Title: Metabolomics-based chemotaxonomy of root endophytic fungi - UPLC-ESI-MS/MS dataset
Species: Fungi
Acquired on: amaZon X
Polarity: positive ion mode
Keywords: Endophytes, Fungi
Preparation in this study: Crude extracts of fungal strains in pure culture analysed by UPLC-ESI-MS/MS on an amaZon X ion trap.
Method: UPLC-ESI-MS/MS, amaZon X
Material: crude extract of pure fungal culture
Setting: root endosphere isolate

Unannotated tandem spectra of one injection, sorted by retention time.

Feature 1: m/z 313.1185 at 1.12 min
<pre>
[251.149,1.00]
[253.082,0.92]
[257.142,0.84]
[293.138,0.84]
[123.108,0.70]
[295.153,0.66]
[109.125,0.65]
[295.930,0.61]
[296.221,0.56]
[165.128,0.52]
[294.147,0.50]
[221.147,0.49]
[286.053,0.49]
[139.120,0.46]
</pre>

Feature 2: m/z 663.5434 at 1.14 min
<pre>
[607.274,1.00]
[551.274,0.80]
[552.252,0.30]
[608.277,0.24]
[496.263,0.18]
[495.212,0.13]
[638.149,0.06]
[625.987,0.06]
[602.907,0.06]
[551.836,0.06]
[653.000,0.06]
[609.286,0.05]
[640.586,0.05]
[644.862,0.05]
</pre>

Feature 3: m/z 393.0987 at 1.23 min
<pre>
[268.140,1.00]
[148.966,0.69]
[269.147,0.60]
[376.230,0.52]
[345.142,0.33]
[333.081,0.27]
[335.221,0.26]
[267.174,0.23]
[239.161,0.21]
[383.867,0.19]
[375.104,0.18]
[373.997,0.16]
[166.997,0.16]
[134.159,0.16]
</pre>

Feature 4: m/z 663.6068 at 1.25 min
<pre>
[607.364,1.00]
[551.273,0.67]
[552.227,0.24]
[608.218,0.21]
[495.235,0.17]
[496.240,0.13]
[646.140,0.08]
[336.106,0.06]
[649.522,0.06]
[608.402,0.06]
[606.585,0.06]
[553.392,0.06]
[585.241,0.05]
[552.416,0.05]
</pre>

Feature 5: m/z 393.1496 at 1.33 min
<pre>
[268.066,1.00]
[335.202,0.62]
[269.121,0.56]
[375.199,0.36]
[377.398,0.30]
[372.798,0.29]
[166.907,0.27]
[279.013,0.25]
[275.178,0.23]
[267.144,0.23]
[249.137,0.22]
[205.147,0.22]
[278.790,0.22]
[149.094,0.22]
</pre>

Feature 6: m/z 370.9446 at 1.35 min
<pre>
[129.010,1.00]
[258.977,0.90]
[352.191,0.52]
[146.991,0.51]
[111.061,0.46]
[354.178,0.44]
[351.186,0.38]
[240.998,0.35]
[352.880,0.34]
[345.264,0.33]
[342.336,0.29]
[334.125,0.28]
[245.190,0.28]
[313.051,0.27]
</pre>

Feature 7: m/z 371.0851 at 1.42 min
<pre>
[259.116,1.00]
[129.026,0.59]
[111.044,0.57]
[355.070,0.42]
[347.685,0.40]
[147.044,0.36]
[334.097,0.36]
[240.749,0.36]
[310.150,0.35]
[242.048,0.31]
[353.246,0.26]
[258.739,0.24]
[333.116,0.23]
[335.084,0.22]
</pre>

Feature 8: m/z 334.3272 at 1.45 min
<pre>
[331.101,1.00]
[315.333,0.96]
[313.902,0.81]
[315.041,0.79]
[317.128,0.77]
[264.069,0.68]
[275.046,0.66]
[323.347,0.64]
[151.148,0.54]
[291.027,0.54]
[212.041,0.49]
[282.053,0.46]
[331.897,0.43]
[306.803,0.38]
</pre>

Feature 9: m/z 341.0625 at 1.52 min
<pre>
[321.141,1.00]
[265.254,0.45]
[322.216,0.38]
[265.090,0.32]
[107.084,0.31]
[274.284,0.28]
[339.120,0.24]
[135.084,0.23]
[201.102,0.22]
[310.201,0.20]
[239.117,0.18]
[297.215,0.18]
[171.991,0.18]
[261.053,0.18]
</pre>

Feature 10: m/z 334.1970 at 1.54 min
<pre>
[315.027,1.00]
[314.224,0.83]
[315.181,0.49]
[195.927,0.46]
[316.178,0.39]
[272.241,0.35]
[128.069,0.35]
[319.117,0.33]
[304.928,0.33]
[292.053,0.30]
[209.967,0.29]
[193.147,0.28]
[264.026,0.28]
[257.116,0.26]
</pre>

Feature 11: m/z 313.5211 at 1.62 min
<pre>
[295.061,1.00]
[197.108,0.35]
[284.915,0.34]
[296.849,0.34]
[296.100,0.29]
[295.227,0.27]
[267.194,0.25]
[235.178,0.25]
[185.053,0.24]
[284.147,0.24]
[215.178,0.22]
[297.732,0.22]
[253.261,0.22]
[294.116,0.20]
</pre>

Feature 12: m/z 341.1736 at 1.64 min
<pre>
[305.283,1.00]
[163.036,0.86]
[322.133,0.79]
[323.142,0.76]
[229.195,0.59]
[324.073,0.57]
[322.365,0.57]
[226.990,0.57]
[285.237,0.55]
[217.094,0.54]
[335.867,0.44]
[282.116,0.44]
[228.069,0.41]
[321.002,0.37]
</pre>

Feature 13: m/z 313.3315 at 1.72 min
<pre>
[296.349,1.00]
[294.076,0.99]
[267.090,0.95]
[253.154,0.74]
[137.147,0.63]
[225.084,0.55]
[167.178,0.54]
[109.088,0.53]
[257.083,0.47]
[295.004,0.44]
[256.210,0.42]
[227.882,0.39]
[219.209,0.38]
[297.139,0.35]
</pre>

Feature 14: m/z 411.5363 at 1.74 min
<pre>
[394.304,1.00]
[389.202,0.94]
[393.226,0.86]
[387.949,0.83]
[395.256,0.79]
[336.202,0.67]
[392.073,0.63]
[283.163,0.56]
[369.050,0.50]
[366.880,0.49]
[312.867,0.45]
[338.272,0.43]
[302.320,0.43]
[174.897,0.41]
</pre>

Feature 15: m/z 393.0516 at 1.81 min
<pre>
[268.096,1.00]
[148.942,0.45]
[279.013,0.36]
[269.121,0.34]
[373.099,0.34]
[335.232,0.27]
[258.085,0.20]
[334.128,0.19]
[267.047,0.19]
[251.008,0.19]
[252.147,0.18]
[309.168,0.17]
[235.863,0.16]
[347.921,0.16]
</pre>

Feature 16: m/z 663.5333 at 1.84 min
<pre>
[607.293,1.00]
[551.285,0.66]
[608.364,0.23]
[495.239,0.14]
[496.180,0.13]
[652.366,0.12]
[475.805,0.11]
[552.147,0.10]
[571.117,0.08]
[616.784,0.08]
[332.136,0.08]
[592.210,0.08]
[660.536,0.08]
[570.491,0.07]
</pre>

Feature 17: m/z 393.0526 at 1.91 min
<pre>
[268.108,1.00]
[148.985,0.81]
[269.222,0.30]
[173.092,0.29]
[376.308,0.27]
[239.118,0.25]
[251.045,0.23]
[268.978,0.22]
[335.248,0.21]
[279.090,0.18]
[239.897,0.18]
[377.265,0.17]
[150.010,0.17]
[166.988,0.15]
</pre>

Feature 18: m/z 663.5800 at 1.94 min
<pre>
[607.271,1.00]
[551.274,0.75]
[495.187,0.37]
[496.275,0.20]
[552.102,0.17]
[608.273,0.14]
[552.361,0.10]
[661.541,0.10]
[644.541,0.09]
[626.126,0.09]
[643.892,0.09]
[590.135,0.09]
[622.872,0.08]
[629.334,0.08]
</pre>

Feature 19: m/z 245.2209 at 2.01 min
<pre>
[215.096,1.00]
[227.164,0.59]
[223.897,0.42]
[225.127,0.39]
[172.959,0.29]
[175.069,0.28]
[226.842,0.23]
[201.008,0.23]
[226.202,0.22]
[185.234,0.18]
[171.021,0.17]
[225.931,0.17]
[175.210,0.15]
[209.084,0.14]
</pre>

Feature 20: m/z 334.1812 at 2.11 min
<pre>
[314.239,1.00]
[151.052,0.50]
[286.084,0.32]
[247.075,0.30]
[316.216,0.27]
[289.049,0.25]
[152.928,0.25]
[317.023,0.23]
[315.172,0.21]
[313.258,0.19]
[292.104,0.19]
[279.993,0.18]
[285.098,0.16]
[328.016,0.16]
</pre>

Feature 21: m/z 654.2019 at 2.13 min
<pre>
[635.247,1.00]
[416.398,0.82]
[607.024,0.81]
[636.088,0.72]
[521.304,0.68]
[445.166,0.65]
[453.210,0.54]
[503.744,0.50]
[552.432,0.50]
[606.445,0.49]
[608.966,0.48]
[625.674,0.47]
[606.841,0.47]
[634.759,0.46]
</pre>

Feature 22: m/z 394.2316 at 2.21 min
<pre>
[268.195,1.00]
[269.151,0.92]
[335.113,0.78]
[281.185,0.72]
[376.285,0.71]
[377.216,0.64]
[253.074,0.46]
[331.176,0.43]
[251.096,0.42]
[375.238,0.41]
[309.198,0.30]
[377.001,0.29]
[267.093,0.29]
[336.158,0.29]
</pre>

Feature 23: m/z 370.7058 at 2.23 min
<pre>
[129.004,1.00]
[353.092,0.91]
[326.158,0.80]
[147.012,0.77]
[318.272,0.74]
[308.984,0.50]
[335.246,0.47]
[351.952,0.43]
[251.147,0.42]
[251.959,0.42]
[219.241,0.40]
[350.843,0.36]
[354.186,0.36]
[332.929,0.34]
</pre>

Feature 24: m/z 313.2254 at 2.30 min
<pre>
[295.170,1.00]
[271.070,0.67]
[253.135,0.52]
[296.106,0.47]
[179.200,0.35]
[297.072,0.32]
[190.932,0.29]
[257.180,0.28]
[293.200,0.28]
[270.120,0.24]
[255.120,0.24]
[191.991,0.23]
[231.803,0.21]
[297.930,0.21]
</pre>

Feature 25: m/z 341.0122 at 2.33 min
<pre>
[323.329,1.00]
[339.084,0.73]
[323.055,0.55]
[322.104,0.54]
[328.905,0.47]
[304.905,0.47]
[325.100,0.43]
[314.146,0.43]
[249.274,0.39]
[209.990,0.38]
[285.116,0.36]
[287.022,0.34]
[203.147,0.33]
[296.053,0.32]
</pre>

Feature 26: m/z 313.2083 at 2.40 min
<pre>
[295.106,1.00]
[271.096,0.55]
[109.150,0.51]
[257.123,0.48]
[252.961,0.40]
[269.072,0.37]
[177.178,0.37]
[299.334,0.36]
[103.052,0.35]
[277.186,0.33]
[235.098,0.32]
[284.022,0.27]
[219.147,0.26]
[199.035,0.25]
</pre>

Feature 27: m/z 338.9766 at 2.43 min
<pre>
[318.940,1.00]
[222.023,0.86]
[319.146,0.84]
[320.075,0.77]
[293.144,0.76]
[239.198,0.66]
[279.178,0.60]
[161.081,0.58]
[240.075,0.56]
[138.959,0.55]
[268.058,0.42]
[321.200,0.39]
[311.092,0.37]
[303.205,0.36]
</pre>

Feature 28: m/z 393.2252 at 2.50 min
<pre>
[268.123,1.00]
[269.113,0.52]
[376.378,0.38]
[149.013,0.35]
[335.138,0.31]
[267.110,0.25]
[279.104,0.25]
[333.900,0.17]
[253.108,0.17]
[266.036,0.16]
[227.167,0.15]
[225.022,0.15]
[239.048,0.15]
[249.236,0.14]
</pre>

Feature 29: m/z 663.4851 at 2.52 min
<pre>
[551.269,1.00]
[607.285,0.91]
[608.274,0.44]
[495.232,0.36]
[552.278,0.13]
[649.188,0.10]
[335.084,0.09]
[496.057,0.09]
[646.007,0.09]
[632.366,0.08]
[647.436,0.08]
[644.762,0.07]
[622.428,0.07]
[449.233,0.07]
</pre>

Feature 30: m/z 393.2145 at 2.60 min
<pre>
[268.131,1.00]
[376.216,0.34]
[149.040,0.33]
[371.118,0.33]
[251.120,0.30]
[269.160,0.30]
[295.142,0.24]
[335.357,0.23]
[267.007,0.22]
[373.263,0.21]
[371.960,0.21]
[267.195,0.20]
[374.130,0.20]
[377.248,0.19]
</pre>

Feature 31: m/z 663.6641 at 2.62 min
<pre>
[607.368,1.00]
[551.280,0.73]
[552.187,0.49]
[495.246,0.20]
[608.388,0.19]
[551.469,0.18]
[616.008,0.15]
[334.207,0.15]
[646.070,0.11]
[336.072,0.10]
[537.897,0.10]
[619.888,0.09]
[554.803,0.09]
[606.858,0.09]
</pre>

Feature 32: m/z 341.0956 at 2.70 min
<pre>
[322.323,1.00]
[265.175,0.85]
[297.157,0.82]
[335.713,0.57]
[245.022,0.51]
[276.869,0.50]
[280.238,0.43]
[304.184,0.35]
[339.195,0.32]
[227.021,0.30]
[149.179,0.29]
[255.272,0.27]
[223.115,0.26]
[284.179,0.25]
</pre>

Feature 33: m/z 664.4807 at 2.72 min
<pre>
[607.262,1.00]
[551.324,0.56]
[608.301,0.46]
[495.237,0.25]
[552.173,0.21]
[607.441,0.18]
[332.117,0.17]
[618.038,0.17]
[334.205,0.16]
[496.177,0.13]
[606.168,0.13]
[551.553,0.12]
[647.234,0.11]
[609.169,0.11]
</pre>

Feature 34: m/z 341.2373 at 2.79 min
<pre>
[281.110,1.00]
[282.135,0.91]
[335.211,0.86]
[185.113,0.81]
[295.181,0.75]
[283.234,0.68]
[193.950,0.57]
[169.076,0.56]
[277.837,0.53]
[243.148,0.52]
[188.930,0.51]
[166.209,0.51]
[208.243,0.51]
[111.087,0.48]
</pre>

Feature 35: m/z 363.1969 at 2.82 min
<pre>
[343.241,1.00]
[345.027,0.96]
[346.120,0.91]
[285.135,0.88]
[348.147,0.82]
[251.133,0.68]
[352.804,0.64]
[341.193,0.63]
[347.233,0.56]
[159.147,0.53]
[176.991,0.50]
[307.115,0.50]
[340.928,0.46]
[323.806,0.45]
</pre>

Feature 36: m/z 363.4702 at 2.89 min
<pre>
[258.111,1.00]
[343.973,0.63]
[326.022,0.60]
[332.116,0.59]
[250.053,0.58]
[345.893,0.58]
[346.972,0.39]
[345.130,0.39]
[280.240,0.35]
[251.214,0.34]
[289.143,0.33]
[334.928,0.33]
[343.209,0.31]
[243.287,0.30]
</pre>

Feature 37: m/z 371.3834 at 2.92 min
<pre>
[259.040,1.00]
[352.124,0.77]
[129.029,0.73]
[111.077,0.57]
[347.708,0.55]
[354.110,0.52]
[353.219,0.34]
[146.929,0.33]
[327.225,0.27]
[355.143,0.26]
[240.178,0.25]
[147.172,0.24]
[320.151,0.23]
[324.946,0.23]
</pre>

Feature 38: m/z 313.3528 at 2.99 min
<pre>
[176.994,1.00]
[188.009,0.53]
[145.048,0.43]
[294.236,0.16]
[188.997,0.11]
[254.179,0.10]
[268.078,0.09]
[100.996,0.09]
[296.296,0.08]
[231.022,0.08]
[199.803,0.06]
[177.937,0.06]
[267.138,0.06]
[151.990,0.06]
</pre>

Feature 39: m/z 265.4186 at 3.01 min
<pre>
[247.052,1.00]
[229.174,0.73]
[230.049,0.45]
[248.059,0.38]
[223.022,0.25]
[121.022,0.23]
[203.147,0.23]
[234.948,0.21]
[149.052,0.20]
[133.084,0.20]
[104.959,0.20]
[245.930,0.18]
[174.928,0.17]
[201.834,0.15]
</pre>

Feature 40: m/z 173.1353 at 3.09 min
<pre>
[130.958,1.00]
</pre>

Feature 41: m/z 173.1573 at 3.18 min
<pre>
[148.959,1.00]
[130.928,0.27]
[130.177,0.11]
</pre>

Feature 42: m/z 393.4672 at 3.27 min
<pre>
[268.170,1.00]
[269.146,0.40]
[335.122,0.27]
[377.203,0.23]
[267.077,0.14]
[251.123,0.14]
[370.431,0.12]
[374.005,0.12]
[339.115,0.12]
[134.045,0.12]
[210.930,0.11]
[313.054,0.11]
[353.872,0.11]
[348.947,0.11]
</pre>

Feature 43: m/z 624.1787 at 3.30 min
<pre>
[604.559,1.00]
[564.106,0.69]
[587.942,0.64]
[567.249,0.56]
[577.917,0.52]
[610.746,0.49]
[521.921,0.48]
[580.672,0.37]
[609.803,0.33]
[588.299,0.32]
[479.928,0.31]
[597.966,0.30]
[471.085,0.30]
[565.112,0.30]
</pre>

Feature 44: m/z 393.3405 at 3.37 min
<pre>
[268.116,1.00]
[269.098,0.67]
[335.269,0.48]
[267.104,0.33]
[391.731,0.27]
[199.102,0.27]
[370.188,0.26]
[352.017,0.26]
[374.074,0.22]
[371.867,0.22]
[375.334,0.21]
[251.095,0.20]
[197.029,0.20]
[377.157,0.20]
</pre>

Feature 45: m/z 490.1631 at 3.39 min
<pre>
[430.022,1.00]
[432.225,0.87]
[334.098,0.73]
[469.705,0.63]
[471.828,0.58]
[450.334,0.55]
[444.277,0.48]
[325.272,0.46]
[327.259,0.46]
[436.103,0.42]
[447.400,0.41]
[236.959,0.39]
[391.002,0.39]
[317.366,0.39]
</pre>

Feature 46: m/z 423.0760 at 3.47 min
<pre>
[399.761,1.00]
[334.072,0.73]
[419.157,0.56]
[383.469,0.54]
[380.148,0.47]
[405.161,0.46]
[335.938,0.43]
[403.914,0.41]
[189.022,0.38]
[394.149,0.35]
[406.064,0.35]
[371.834,0.34]
[355.942,0.33]
[385.053,0.31]
</pre>

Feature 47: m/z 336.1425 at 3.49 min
<pre>
[287.864,1.00]
[319.107,0.89]
[317.088,0.61]
[291.100,0.60]
[330.039,0.57]
[173.896,0.54]
[211.948,0.52]
[262.990,0.47]
[278.955,0.44]
[293.099,0.42]
[256.975,0.38]
[279.928,0.37]
[310.003,0.36]
[237.834,0.34]
</pre>

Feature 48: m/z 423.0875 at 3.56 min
<pre>
[405.162,1.00]
[379.304,0.74]
[348.046,0.68]
[372.685,0.65]
[366.087,0.60]
[417.398,0.60]
[415.834,0.59]
[334.127,0.59]
[372.147,0.54]
[404.179,0.53]
[394.990,0.48]
[360.928,0.48]
[338.089,0.47]
[401.183,0.45]
</pre>

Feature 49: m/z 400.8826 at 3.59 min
<pre>
[357.205,1.00]
[397.977,0.90]
[382.944,0.76]
[133.080,0.75]
[309.988,0.65]
[195.213,0.60]
[195.053,0.57]
[145.073,0.57]
[383.151,0.56]
[239.055,0.56]
[251.000,0.52]
[378.730,0.51]
[311.981,0.50]
[285.109,0.47]
</pre>

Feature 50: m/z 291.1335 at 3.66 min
<pre>
[271.179,1.00]
[273.069,0.83]
[230.975,0.53]
[219.022,0.30]
[244.116,0.25]
[247.022,0.24]
[259.834,0.22]
[233.047,0.21]
[232.081,0.20]
[274.167,0.19]
[242.999,0.18]
[273.803,0.16]
[245.084,0.16]
[272.000,0.14]
</pre>

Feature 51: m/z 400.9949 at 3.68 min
<pre>
[381.016,1.00]
[383.096,0.41]
[133.049,0.29]
[195.046,0.27]
[251.093,0.26]
[382.037,0.21]
[313.091,0.20]
[363.077,0.19]
[295.111,0.19]
[384.044,0.18]
[382.457,0.18]
[381.196,0.17]
[399.094,0.16]
[145.051,0.16]
</pre>

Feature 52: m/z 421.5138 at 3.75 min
<pre>
[361.025,1.00]
[403.180,0.17]
[362.025,0.15]
[404.102,0.09]
[377.141,0.08]
[405.135,0.07]
[411.397,0.06]
[384.004,0.06]
[301.084,0.05]
[394.959,0.04]
[393.788,0.04]
[315.895,0.04]
[380.304,0.03]
[350.076,0.03]
</pre>

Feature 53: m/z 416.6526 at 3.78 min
<pre>
[401.189,1.00]
[381.103,0.99]
[321.053,0.78]
[399.028,0.48]
[121.075,0.34]
[339.118,0.34]
[380.105,0.30]
[261.050,0.25]
[382.059,0.19]
[279.024,0.19]
[322.076,0.19]
[243.056,0.18]
[398.326,0.18]
[215.060,0.13]
</pre>

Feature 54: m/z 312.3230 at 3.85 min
<pre>
[177.017,1.00]
[145.051,0.66]
[188.003,0.58]
[178.036,0.10]
[189.006,0.07]
[145.994,0.05]
[117.100,0.05]
[175.055,0.04]
[176.097,0.03]
[277.109,0.02]
</pre>

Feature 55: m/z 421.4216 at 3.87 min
<pre>
[361.065,1.00]
[362.060,0.25]
[403.132,0.25]
[405.349,0.20]
[363.056,0.19]
[376.020,0.18]
[404.199,0.18]
[330.993,0.16]
[373.147,0.15]
[401.902,0.15]
[377.044,0.14]
[192.998,0.13]
[402.246,0.13]
[175.084,0.13]
</pre>

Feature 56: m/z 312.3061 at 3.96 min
<pre>
[187.989,1.00]
[145.050,0.90]
[177.031,0.63]
[293.025,0.39]
[188.191,0.21]
[109.147,0.20]
[178.046,0.18]
[292.211,0.16]
[269.931,0.15]
[266.962,0.14]
[282.911,0.14]
[198.972,0.13]
[133.147,0.12]
[290.989,0.12]
</pre>

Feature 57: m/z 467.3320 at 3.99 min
<pre>
[449.165,1.00]
[422.069,0.86]
[465.211,0.55]
[437.028,0.54]
[448.120,0.50]
[422.957,0.42]
[407.053,0.42]
[408.152,0.40]
[436.254,0.39]
[423.217,0.35]
[435.150,0.35]
[275.178,0.34]
[407.279,0.33]
[451.030,0.32]
</pre>

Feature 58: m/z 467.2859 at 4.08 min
<pre>
[449.125,1.00]
[450.902,0.49]
[447.736,0.47]
[450.211,0.42]
[434.066,0.38]
[448.252,0.38]
[451.804,0.36]
[397.147,0.33]
[396.294,0.33]
[451.385,0.33]
[457.553,0.32]
[379.150,0.31]
[355.772,0.30]
[211.928,0.27]
</pre>

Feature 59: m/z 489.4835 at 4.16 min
<pre>
[177.049,1.00]
[445.161,0.75]
[339.196,0.55]
[295.119,0.38]
[221.070,0.37]
[383.083,0.36]
[239.125,0.31]
[401.151,0.30]
[283.112,0.30]
[443.981,0.26]
[189.039,0.25]
[174.982,0.24]
[459.035,0.23]
[145.008,0.23]
</pre>

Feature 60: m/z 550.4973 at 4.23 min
<pre>
[533.235,1.00]
[534.213,0.23]
[533.442,0.11]
[535.208,0.04]
[445.215,0.02]
</pre>

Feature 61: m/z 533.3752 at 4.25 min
<pre>
[445.187,1.00]
[177.084,0.71]
[489.180,0.68]
[189.028,0.56]
[215.035,0.56]
[239.089,0.47]
[339.136,0.36]
[251.080,0.35]
[383.179,0.34]
[515.164,0.30]
[295.157,0.25]
[283.136,0.24]
[427.183,0.24]
[357.187,0.22]
</pre>

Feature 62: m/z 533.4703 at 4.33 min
<pre>
[177.030,1.00]
[489.189,0.92]
[239.071,0.82]
[283.080,0.80]
[215.090,0.60]
[514.866,0.60]
[221.025,0.43]
[445.189,0.41]
[295.028,0.40]
[515.265,0.40]
[517.119,0.39]
[339.159,0.39]
[249.994,0.26]
[514.152,0.24]
</pre>

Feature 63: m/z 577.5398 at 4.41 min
<pre>
[489.269,1.00]
[533.176,0.74]
[283.130,0.44]
[221.113,0.39]
[339.121,0.30]
[295.119,0.29]
[215.027,0.27]
[239.064,0.26]
[445.151,0.25]
[177.057,0.25]
[207.174,0.23]
[383.187,0.22]
[189.060,0.20]
[427.207,0.17]
</pre>

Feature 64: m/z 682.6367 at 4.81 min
<pre>
[665.269,1.00]
[666.259,0.28]
[617.236,0.11]
[618.278,0.05]
[647.284,0.04]
[646.069,0.04]
[663.149,0.03]
[664.253,0.03]
[577.251,0.03]
[329.061,0.03]
[559.223,0.02]
</pre>

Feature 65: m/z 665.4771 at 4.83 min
<pre>
[608.310,1.00]
[646.095,0.77]
[551.352,0.51]
[621.090,0.50]
[628.140,0.49]
[648.083,0.41]
[634.254,0.34]
[552.266,0.32]
[477.190,0.31]
[607.303,0.30]
[606.754,0.29]
[647.140,0.26]
[552.054,0.25]
[479.679,0.24]
</pre>

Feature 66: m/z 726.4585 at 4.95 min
<pre>
[709.307,1.00]
[710.261,0.34]
[706.366,0.22]
[724.334,0.13]
[707.199,0.07]
[484.066,0.06]
[688.968,0.06]
[681.051,0.06]
[706.749,0.05]
[663.878,0.05]
[690.169,0.05]
[621.243,0.04]
[707.426,0.04]
[283.118,0.04]
</pre>

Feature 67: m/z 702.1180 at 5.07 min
<pre>
[681.938,1.00]
[684.023,0.85]
[438.031,0.58]
[682.981,0.39]
[641.992,0.32]
[685.046,0.25]
[378.020,0.20]
[639.947,0.14]
[643.121,0.11]
[623.989,0.09]
[419.928,0.09]
[641.075,0.08]
[661.112,0.08]
[439.026,0.08]
</pre>

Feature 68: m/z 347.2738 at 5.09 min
<pre>
[287.049,1.00]
[329.171,0.13]
[289.099,0.12]
[327.216,0.12]
[287.962,0.10]
[330.148,0.07]
[253.098,0.07]
[285.153,0.07]
[228.904,0.07]
[311.065,0.07]
[269.068,0.06]
[260.897,0.06]
[301.991,0.06]
[229.088,0.06]
</pre>

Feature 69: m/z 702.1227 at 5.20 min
<pre>
[682.095,1.00]
[683.042,0.50]
[683.885,0.48]
[684.138,0.37]
[665.037,0.37]
[657.003,0.27]
[683.250,0.26]
[641.990,0.19]
[666.121,0.19]
[685.090,0.19]
[638.034,0.18]
[672.041,0.17]
[616.021,0.14]
[664.069,0.14]
</pre>

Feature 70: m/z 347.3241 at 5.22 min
<pre>
[328.160,1.00]
[329.123,0.95]
[330.121,0.87]
[285.059,0.39]
[287.896,0.38]
[286.070,0.30]
[271.005,0.30]
[286.991,0.28]
[251.185,0.26]
[166.116,0.24]
[340.368,0.22]
[317.039,0.22]
[233.053,0.20]
[264.991,0.19]
</pre>

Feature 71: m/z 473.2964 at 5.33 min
<pre>
[303.108,1.00]
[321.131,0.42]
[455.131,0.25]
[285.120,0.24]
[304.129,0.20]
[322.127,0.11]
[385.099,0.08]
[441.039,0.08]
[454.153,0.08]
[286.141,0.07]
[457.093,0.06]
[456.226,0.06]
[337.051,0.05]
[437.049,0.05]
</pre>

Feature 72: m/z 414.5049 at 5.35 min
<pre>
[397.168,1.00]
[395.159,0.72]
[396.204,0.62]
[398.194,0.47]
[379.133,0.42]
[344.221,0.33]
[309.123,0.32]
[343.204,0.30]
[263.007,0.24]
[399.273,0.24]
[327.146,0.23]
[195.058,0.23]
[265.028,0.21]
[323.146,0.21]
</pre>

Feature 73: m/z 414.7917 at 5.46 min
<pre>
[397.156,1.00]
[379.178,0.33]
[361.188,0.28]
[395.141,0.26]
[309.097,0.24]
[396.171,0.23]
[398.161,0.17]
[265.149,0.15]
[355.147,0.15]
[321.212,0.15]
[343.201,0.14]
[339.024,0.13]
[291.128,0.13]
[267.148,0.10]
</pre>

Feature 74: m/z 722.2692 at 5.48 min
<pre>
[576.329,1.00]
[414.307,0.30]
[577.337,0.27]
[704.333,0.26]
[720.368,0.25]
[705.350,0.11]
[574.391,0.09]
[412.338,0.09]
[702.253,0.09]
[389.970,0.09]
[702.062,0.08]
[704.987,0.06]
[686.132,0.06]
[387.028,0.05]
</pre>

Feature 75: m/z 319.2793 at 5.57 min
<pre>
[301.097,1.00]
[283.076,0.63]
[231.033,0.20]
[302.063,0.20]
[284.125,0.15]
[267.006,0.13]
[217.061,0.12]
[257.092,0.08]
[265.054,0.06]
[299.050,0.05]
[249.062,0.05]
[235.021,0.04]
[255.081,0.03]
[233.103,0.03]
</pre>

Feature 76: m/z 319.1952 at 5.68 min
<pre>
[301.091,1.00]
[283.098,0.45]
[299.081,0.28]
[231.042,0.17]
[302.093,0.11]
[267.053,0.10]
[257.123,0.07]
[217.034,0.07]
[300.103,0.06]
[255.107,0.05]
[265.111,0.05]
[249.024,0.05]
[273.106,0.05]
[275.073,0.04]
</pre>

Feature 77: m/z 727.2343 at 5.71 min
<pre>
[709.205,1.00]
[708.132,0.77]
[710.174,0.51]
[694.068,0.37]
[707.099,0.35]
[390.952,0.34]
[690.107,0.32]
[389.974,0.27]
[725.374,0.24]
[664.114,0.19]
[691.077,0.19]
[689.124,0.18]
[638.140,0.18]
[328.097,0.16]
</pre>

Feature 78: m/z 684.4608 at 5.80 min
<pre>
[666.149,1.00]
[665.103,0.75]
[667.104,0.64]
[665.355,0.51]
[622.128,0.34]
[354.079,0.33]
[392.993,0.28]
[639.074,0.28]
[302.975,0.27]
[349.041,0.21]
[648.078,0.20]
[623.106,0.19]
[428.191,0.17]
[347.044,0.15]
</pre>

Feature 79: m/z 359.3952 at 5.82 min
<pre>
[341.074,1.00]
[315.092,0.69]
[313.113,0.36]
[342.144,0.21]
[323.104,0.17]
[314.061,0.12]
[316.100,0.05]
[273.014,0.04]
[297.147,0.04]
[179.053,0.04]
[271.035,0.04]
[278.200,0.03]
[324.070,0.03]
[339.968,0.03]
</pre>

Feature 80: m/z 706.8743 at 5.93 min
<pre>
[560.337,1.00]
[561.328,0.44]
[398.287,0.37]
[399.350,0.09]
[380.333,0.05]
[562.305,0.05]
[562.502,0.03]
[400.365,0.03]
[366.232,0.02]
</pre>

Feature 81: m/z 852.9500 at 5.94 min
<pre>
[706.393,1.00]
[707.380,0.46]
[398.325,0.22]
[708.400,0.10]
[399.339,0.03]
[380.363,0.02]
[560.235,0.02]
</pre>

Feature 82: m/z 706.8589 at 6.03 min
<pre>
[560.367,1.00]
[561.316,0.38]
[398.344,0.36]
[399.352,0.09]
[562.330,0.09]
[380.323,0.04]
[704.440,0.04]
[366.342,0.03]
</pre>

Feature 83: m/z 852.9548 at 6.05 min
<pre>
[706.393,1.00]
[707.395,0.48]
[398.326,0.22]
[708.366,0.12]
[789.119,0.07]
[399.315,0.07]
[380.317,0.06]
[560.428,0.06]
[787.144,0.04]
[790.068,0.04]
[485.972,0.03]
</pre>

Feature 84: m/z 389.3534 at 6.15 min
<pre>
[371.100,1.00]
[372.053,0.67]
[303.071,0.61]
[347.976,0.60]
[353.134,0.59]
[319.082,0.56]
[242.998,0.41]
[361.897,0.34]
[329.021,0.33]
[342.115,0.33]
[344.058,0.31]
[285.037,0.28]
[160.147,0.28]
[226.991,0.28]
</pre>

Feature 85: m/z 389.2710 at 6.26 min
<pre>
[371.063,1.00]
[372.118,0.99]
[303.018,0.81]
[353.061,0.78]
[370.012,0.66]
[284.939,0.55]
[344.962,0.44]
[301.095,0.42]
[369.241,0.40]
[321.016,0.34]
[260.950,0.34]
[319.995,0.30]
[343.130,0.29]
[241.034,0.28]
</pre>

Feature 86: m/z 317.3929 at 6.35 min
<pre>
[299.096,1.00]
[300.106,0.15]
[281.061,0.14]
[229.054,0.11]
[273.129,0.08]
[243.070,0.07]
[271.143,0.06]
[242.120,0.04]
[257.027,0.04]
[301.105,0.03]
[255.000,0.03]
[231.046,0.03]
[267.019,0.03]
[230.008,0.03]
</pre>

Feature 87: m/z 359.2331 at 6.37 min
<pre>
[341.123,1.00]
[339.075,0.84]
[313.090,0.68]
[268.987,0.41]
[315.130,0.30]
[340.010,0.29]
[270.940,0.24]
[342.133,0.23]
[276.050,0.21]
[314.113,0.20]
[269.951,0.17]
[233.010,0.14]
[291.023,0.14]
[322.992,0.13]
</pre>

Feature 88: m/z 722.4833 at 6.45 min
<pre>
[704.100,1.00]
[705.114,0.54]
[389.032,0.36]
[388.037,0.31]
[634.021,0.30]
[706.107,0.27]
[678.090,0.26]
[686.105,0.22]
[390.031,0.19]
[371.988,0.19]
[660.168,0.15]
[634.999,0.13]
[636.009,0.12]
[687.129,0.11]
</pre>

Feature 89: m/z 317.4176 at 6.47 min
<pre>
[299.068,1.00]
[300.091,0.18]
[281.101,0.16]
[267.047,0.08]
[231.041,0.08]
[257.041,0.06]
[255.143,0.05]
[245.092,0.04]
[243.098,0.04]
[282.136,0.03]
[283.105,0.03]
[249.014,0.03]
[273.062,0.02]
[301.102,0.02]
</pre>

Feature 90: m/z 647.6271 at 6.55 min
<pre>
[603.300,1.00]
[629.291,0.83]
[604.271,0.29]
[630.287,0.26]
[557.306,0.22]
[585.265,0.21]
[619.321,0.16]
[601.347,0.15]
[575.313,0.10]
[558.338,0.09]
[500.307,0.07]
[586.293,0.07]
[611.234,0.06]
[631.240,0.06]
</pre>

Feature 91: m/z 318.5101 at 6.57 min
<pre>
[301.083,1.00]
[283.079,0.72]
[299.092,0.25]
[265.075,0.11]
[231.022,0.10]
[217.050,0.08]
[267.000,0.08]
[249.031,0.06]
[257.106,0.06]
[205.002,0.06]
[187.067,0.05]
[300.081,0.05]
[241.147,0.04]
[215.090,0.04]
</pre>
